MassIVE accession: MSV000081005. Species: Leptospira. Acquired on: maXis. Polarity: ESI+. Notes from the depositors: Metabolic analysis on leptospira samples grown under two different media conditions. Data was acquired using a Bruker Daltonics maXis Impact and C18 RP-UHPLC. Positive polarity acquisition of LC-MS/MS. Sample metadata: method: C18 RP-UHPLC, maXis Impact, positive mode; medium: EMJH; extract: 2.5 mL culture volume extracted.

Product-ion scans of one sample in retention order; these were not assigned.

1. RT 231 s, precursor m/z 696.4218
87.042	6
89.058	48
90.061	2
131.068	6
133.083	100
134.087	8
175.094	6
177.109	45
178.112	5
219.118	2
221.134	10
265.160	5
309.185	4
353.210	3
359.176	2
679.396	24
680.399	9
696.422	18

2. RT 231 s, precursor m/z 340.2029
58.042	7
71.048	2
73.027	36
80.053	15
87.042	11
89.058	100
90.061	4
102.066	20
107.068	3
111.071	4
115.073	3
124.079	11
133.084	61
134.087	3
177.109	15

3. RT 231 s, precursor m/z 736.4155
87.042	16
89.058	48
99.042	14
111.042	15
125.057	7
129.052	7
131.068	10
133.083	100
134.087	7
137.057	5
155.068	32
173.078	12
175.093	9
177.109	43
195.119	4
199.093	10
217.103	6
221.134	8
239.145	6
243.118	7
261.129	8
283.170	5
287.144	8
305.154	9
331.169	5
349.178	6
379.174	7
393.204	5
645.259	5
690.292	6
719.390	48
720.393	19
721.395	4
733.310	12
734.311	4
736.417	26

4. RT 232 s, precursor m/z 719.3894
83.047	3
87.042	18
89.058	58
99.042	18
111.042	17
125.057	9
129.052	8
131.068	10
133.083	100
134.086	8
137.057	7
151.094	4
155.068	32
156.071	4
173.078	11
175.093	8
177.109	35
195.119	4
199.093	8
217.104	6
221.135	7
239.145	4
243.119	7
261.129	6
283.170	4
287.144	7
305.155	6
331.169	5
349.179	4
359.176	33
359.678	10
375.195	3
379.174	12
379.674	4
717.351	41
719.386	11

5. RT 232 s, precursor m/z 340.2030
58.041	8
73.027	40
80.053	13
87.042	10
89.058	100
90.061	4
102.066	19
107.068	3
111.071	3
115.071	2
124.079	10
133.084	53
134.087	2
177.109	13

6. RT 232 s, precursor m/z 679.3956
87.042	9
89.058	65
90.061	3
117.089	2
131.068	7
133.083	100
134.087	8
175.094	6
177.109	38
178.112	4
221.134	6
265.160	3
679.396	4

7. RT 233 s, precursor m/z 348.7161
58.042	7
73.026	23
80.053	9
87.042	13
89.058	100
90.061	5
102.066	9
107.066	2
111.071	2
115.074	3
124.079	8
131.068	2
133.084	63
134.087	4
146.090	4
177.109	16

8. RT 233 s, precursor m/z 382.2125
69.032	20
73.027	10
78.037	7
80.053	3
83.047	23
85.026	5
87.042	57
88.045	3
89.058	100
90.061	5
95.047	5
99.042	62
100.049	17
102.066	3
107.068	3
109.062	7
111.042	48
113.057	8
122.063	30
125.057	15
129.052	20
131.068	10
133.083	64
134.087	4
137.057	10
144.076	16
151.094	3
155.067	36
166.089	5
173.078	9
175.094	5
177.109	14
199.093	10
217.103	3
243.118	3
261.129	4

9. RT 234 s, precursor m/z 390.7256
69.032	19
73.027	7
83.048	18
87.042	56
89.058	100
90.061	5
95.047	4
99.042	53
100.049	13
109.063	5
111.042	40
113.058	7
122.063	28
125.058	15
129.052	20
131.068	10
133.083	79
134.087	5
137.057	10
144.076	18
151.094	4
155.067	36
166.089	7
173.078	13
175.093	8
177.109	20
199.094	9
217.103	5
239.145	4
261.128	7
287.143	5
305.153	7
331.166	6
347.159	7
349.177	8
375.191	7

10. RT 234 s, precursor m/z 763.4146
87.042	18
89.058	53
99.042	15
111.042	16
113.058	3
117.089	3
125.057	9
129.052	7
131.068	11
133.083	100
134.087	8
137.057	6
155.068	33
156.071	3
173.078	12
175.093	9
177.109	41
178.113	4
195.119	4
199.093	10
217.104	5
219.118	3
221.134	7
239.145	4
243.118	7
261.128	7
283.170	4
287.143	8
305.154	7
331.169	5
349.178	4
375.194	4
381.188	8
401.186	5
761.376	5
763.414	15

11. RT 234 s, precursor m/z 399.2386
69.032	17
83.047	15
87.042	42
89.058	100
99.042	48
100.049	14
111.042	34
122.063	28
125.058	14
129.052	18
131.068	10
133.083	79
144.076	21
155.069	33
161.062	11
166.090	11
173.077	10
177.109	26
183.075	11
199.094	11
205.087	10
207.050	17
233.065	16
238.093	9
251.075	25
260.105	10
261.128	9
277.090	16
282.118	9
305.153	12
321.116	9
347.162	8
349.176	11
379.173	28
379.674	12
391.183	15

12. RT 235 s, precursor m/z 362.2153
58.042	7
73.027	40
80.053	15
87.042	12
89.058	100
90.061	5
102.066	22
107.068	3
111.041	2
111.071	3
115.072	2
124.079	15
131.068	2
133.083	64
134.087	4
146.092	2
177.109	17

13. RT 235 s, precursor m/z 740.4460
87.042	7
89.058	47
90.061	2
117.088	2
131.068	7
133.083	100
134.087	8
175.093	7
177.109	46
178.112	5
219.119	3
221.134	10
265.160	5
309.185	4
353.210	3
381.188	3
397.235	2
723.420	25
724.424	10
725.426	2
740.446	25

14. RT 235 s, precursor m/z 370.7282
58.042	3
73.027	24
80.053	11
87.042	11
89.058	100
90.061	4
102.066	19
107.068	3
111.070	4
124.079	14
131.067	3
133.083	71
134.086	4
146.092	4
155.096	3
177.109	21
221.134	3

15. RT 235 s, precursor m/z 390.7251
87.042	62
89.057	95
99.042	45
111.042	38
122.063	22
133.084	67
138.030	41
139.031	51
140.028	24
147.035	100
148.035	69
149.033	24
155.068	29
160.042	46
161.043	46
162.041	21
177.109	25
178.996	36
182.056	43
183.055	31
192.004	38
204.005	24
205.012	54
207.012	37
219.028	25
222.014	85
248.029	86
249.037	80
251.037	34
263.053	52
292.055	59
293.060	50
295.063	24
336.081	30
337.087	42
381.112	35

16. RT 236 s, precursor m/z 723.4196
87.042	9
89.058	57
90.061	3
117.089	2
131.068	7
133.083	100
134.087	8
175.094	7
177.109	41
178.112	4
221.134	8
265.159	3
723.422	4

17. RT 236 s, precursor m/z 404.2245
69.032	18
73.027	9
78.037	6
80.053	4
81.031	3
83.047	20
85.027	5
87.042	53
89.058	100
90.061	5
95.047	5
99.042	56
100.049	14
102.066	4
107.067	3
109.062	6
111.042	44
112.045	3
113.057	8
122.063	30
125.057	14
129.052	19
131.068	9
133.083	64
134.087	5
137.057	10
144.075	15
151.094	3
155.067	33
166.088	4
173.078	9
175.094	5
177.109	15
199.092	8
243.118	3
261.127	4

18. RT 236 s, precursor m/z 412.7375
69.032	14
73.027	7
83.047	15
87.042	49
89.058	100
90.061	6
99.042	48
100.049	13
111.042	38
113.057	7
122.063	26
125.057	13
129.052	18
131.068	13
133.083	88
134.087	7
137.057	10
144.076	20
155.067	36
166.089	9
173.078	12
175.093	9
177.109	26
195.119	5
199.092	9
217.102	5
243.118	6
261.127	8
287.142	5
305.151	7
331.166	5
347.160	6
349.177	7
375.191	6
391.185	8
393.201	7

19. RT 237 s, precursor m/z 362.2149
58.040	4
73.027	39
74.030	2
80.053	14
87.042	12
89.058	100
90.060	5
102.065	20
107.068	3
111.042	3
111.073	3
115.072	2
124.079	12
131.068	2
133.083	56
134.085	4
146.091	4
155.066	2
177.108	12

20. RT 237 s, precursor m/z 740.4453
87.042	7
89.058	53
90.061	2
117.089	2
131.067	7
133.083	100
134.087	8
175.093	7
177.109	48
178.112	5
219.118	3
221.134	11
265.159	5
309.184	4
353.209	3
397.234	2
723.419	23
724.422	10
725.424	2
740.445	24

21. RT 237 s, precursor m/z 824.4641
87.042	14
89.058	44
99.042	11
111.042	12
125.057	6
129.052	6
131.068	11
133.083	100
134.087	8
137.057	4
155.067	29
173.077	9
175.093	9
177.109	46
178.112	5
199.093	9
217.103	5
219.118	4
221.134	11
239.144	4
243.118	7
261.128	8
265.159	5
283.169	4
287.143	8
305.153	8
331.168	5
349.178	5
375.193	4
393.203	4
423.197	9
437.228	4
807.438	45
808.442	21
809.445	5
824.464	44

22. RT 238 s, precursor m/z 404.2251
69.032	15
73.027	12
78.037	5
80.053	6
83.047	16
85.027	4
87.042	47
89.058	100
90.061	7
95.047	4
99.042	44
100.049	12
102.066	9
107.068	3
109.062	5
111.042	32
113.057	6
122.063	21
124.079	5
125.057	10
129.052	15
131.068	7
133.084	69
134.087	5
137.056	8
144.076	12
155.068	24
166.088	4
173.078	5
175.093	4
177.109	19
199.093	6
251.075	3
261.129	3
277.091	4
381.188	3

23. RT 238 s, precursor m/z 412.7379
69.032	16
83.047	14
87.042	47
89.058	100
99.042	46
100.049	12
111.042	32
122.063	22
125.057	13
129.052	15
131.068	10
133.083	76
137.057	7
138.030	9
139.031	9
144.076	15
147.035	23
148.036	11
155.067	30
160.043	14
161.043	10
173.078	8
177.109	20
182.056	12
199.093	7
205.011	10
207.013	8
222.015	17
248.030	22
249.037	20
263.053	14
292.055	17
293.063	12
336.081	8
337.087	10
381.114	8

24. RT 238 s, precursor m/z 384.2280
58.041	6
73.027	32
80.053	15
83.048	2
87.042	14
89.058	100
90.061	5
102.066	22
107.068	2
111.042	3
111.071	4
115.073	2
124.079	15
131.068	3
133.083	67
134.087	4
146.092	4
155.097	3
177.109	17

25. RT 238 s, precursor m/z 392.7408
58.041	2
73.027	19
80.053	13
87.042	13
89.058	100
90.061	5
102.066	21
107.068	2
111.071	4
124.078	16
131.067	4
133.084	88
134.087	6
146.092	5
155.097	5
175.094	2
177.109	29
178.113	3
221.135	3

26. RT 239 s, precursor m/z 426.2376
69.032	15
73.027	9
78.036	4
80.053	4
83.047	18
85.027	4
87.042	50
89.058	100
90.061	5
95.047	4
99.042	50
100.049	16
102.066	6
107.068	3
109.062	6
111.042	38
112.045	3
113.057	7
122.063	29
124.078	4
125.057	14
129.052	19
131.067	9
133.083	78
134.087	6
137.057	9
144.076	19
155.067	33
156.071	3
166.088	7
173.077	10
175.094	6
177.109	17
199.093	8
243.118	4
261.129	4

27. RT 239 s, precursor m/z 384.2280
58.041	7
71.048	2
73.027	33
80.053	13
87.042	12
89.058	100
90.061	4
102.066	22
107.068	2
111.042	2
111.071	3
115.073	3
124.079	14
131.068	3
133.083	68
134.087	3
146.091	2
177.109	16

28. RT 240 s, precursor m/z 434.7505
69.032	12
73.027	6
83.047	13
87.042	45
89.058	100
90.061	5
99.042	43
100.049	11
102.065	5
111.042	34
113.057	8
122.063	27
125.057	12
129.052	17
131.068	10
133.083	100
134.087	8
137.057	9
144.076	21
155.067	36
166.089	9
173.078	11
175.094	9
177.109	30
195.119	4
199.093	8
217.103	5
221.134	4
243.118	5
261.128	7
287.143	5
305.153	7
347.161	5
349.177	7
391.186	6
393.201	6

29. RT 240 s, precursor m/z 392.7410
58.041	4
73.027	23
80.052	15
87.042	14
89.058	100
90.061	5
102.066	24
107.068	3
111.070	5
124.078	16
131.067	3
133.083	89
134.087	6
146.091	6
155.097	5
177.109	28
178.113	3
221.136	5

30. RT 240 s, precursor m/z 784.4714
87.042	7
89.058	48
90.061	2
117.089	2
131.068	8
133.083	100
134.087	7
175.093	8
177.109	47
178.113	5
219.118	3
221.134	11
265.160	6
309.184	4
353.210	3
397.236	2
767.445	23
768.448	10
769.453	2
784.471	29

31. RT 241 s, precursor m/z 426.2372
69.032	14
73.027	10
78.037	4
80.053	4
83.047	14
85.026	3
87.042	42
88.046	3
89.058	100
90.061	5
95.047	4
99.042	44
100.049	12
102.066	9
107.068	3
109.062	5
111.042	31
112.045	3
113.057	6
122.063	22
124.079	5
125.057	11
129.052	14
131.068	7
133.083	77
134.087	6
137.057	7
144.076	14
155.067	25
166.088	5
173.078	7
175.093	5
177.109	19
195.119	3
199.093	6
261.128	3

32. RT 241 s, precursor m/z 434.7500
69.032	15
73.027	6
83.047	13
87.042	48
89.058	100
90.061	5
99.042	43
100.049	13
102.066	5
111.041	37
113.058	8
122.063	25
125.057	11
129.052	17
131.067	10
133.083	94
134.087	6
137.057	8
144.076	18
147.035	6
155.068	32
166.088	8
173.077	10
175.093	8
177.109	25
199.093	8
222.014	5
248.029	6
249.036	5
261.128	7
263.053	5
292.055	6
305.152	6
349.176	5
391.185	7
393.200	7

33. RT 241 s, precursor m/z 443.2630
69.032	13
83.047	11
87.042	41
89.057	96
99.042	39
100.049	11
111.041	31
113.057	6
122.063	26
125.057	9
129.052	15
131.068	11
133.083	100
134.086	8
137.057	8
144.076	19
155.067	32
166.089	9
173.077	10
175.093	9
177.109	35
199.093	9
219.118	6
251.074	7
261.127	9
277.090	7
305.152	8
331.167	7
347.160	6
349.177	7
375.191	7
391.185	9
393.200	8
423.199	10
435.212	8
437.226	8

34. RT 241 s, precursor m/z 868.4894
87.042	14
89.058	44
99.042	10
111.042	11
117.088	3
125.057	5
129.052	5
131.068	11
133.083	100
134.087	7
137.057	4
155.067	27
173.077	9
175.093	10
177.109	49
178.112	5
199.092	9
217.103	6
219.118	4
221.134	12
239.144	4
243.118	7
261.128	8
265.159	5
283.170	4
287.143	8
305.153	7
331.168	5
349.179	4
375.193	4
393.204	3
851.463	38
852.467	18
853.469	4
865.382	4
868.489	49

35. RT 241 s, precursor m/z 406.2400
58.041	5
73.027	30
80.053	18
87.042	15
89.058	100
90.061	6
102.066	27
107.067	3
111.042	3
111.071	5
115.073	3
124.078	16
131.068	3
133.083	77
134.087	5
146.091	4
155.097	3
177.108	21
178.112	2

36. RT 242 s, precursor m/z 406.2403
58.041	5
73.027	33
80.053	15
87.042	13
89.058	100
90.061	5
102.066	26
107.068	3
111.042	3
111.071	4
115.073	3
124.079	15
131.067	3
133.083	70
134.087	4
146.092	4
155.097	3
177.109	16

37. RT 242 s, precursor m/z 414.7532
58.041	3
73.027	17
80.053	12
87.042	12
89.058	100
90.061	5
102.066	23
107.068	2
111.041	2
111.071	4
124.078	15
131.068	4
133.083	87
134.087	7
146.091	4
155.096	4
175.093	2
177.109	26
178.111	3
221.135	3

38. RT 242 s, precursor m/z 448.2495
69.032	12
73.027	7
78.037	3
80.053	3
83.047	15
85.026	3
87.042	44
89.058	100
90.061	5
95.047	4
99.042	46
100.049	15
102.065	7
107.068	3
109.062	5
111.042	37
113.057	7
122.063	31
124.079	5
125.057	12
129.052	17
131.068	9
133.083	86
134.086	6
137.057	9
144.076	20
155.067	33
156.071	4
166.089	8
173.077	8
175.093	5
177.109	22
195.118	3
199.093	9
243.118	4
261.128	4

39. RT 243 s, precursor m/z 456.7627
69.032	12
73.027	4
83.047	12
87.042	39
89.058	95
90.061	5
99.042	37
100.049	11
102.065	6
111.042	30
113.057	7
122.063	23
125.057	10
129.052	15
131.068	12
133.083	100
134.087	8
137.057	8
144.076	18
155.067	32
166.088	9
173.078	9
175.093	9
177.109	32
195.119	4
199.093	8
217.103	5
243.118	5
261.128	6
287.143	4
305.152	6
349.177	6
391.186	5
393.201	6
435.210	6
437.227	6

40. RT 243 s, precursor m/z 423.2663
69.032	4
73.027	12
80.053	11
83.047	4
87.042	17
89.058	97
90.061	6
99.042	11
100.050	3
102.066	20
111.042	10
111.071	5
113.057	3
122.063	5
124.078	13
129.052	3
131.068	4
133.083	100
134.087	7
137.057	3
144.075	5
146.092	6
155.067	11
155.097	8
175.093	4
177.108	30
178.111	3
196.081	3
207.050	3
221.133	5
233.064	3
240.108	4
251.074	5
277.089	4
321.119	3
403.197	3
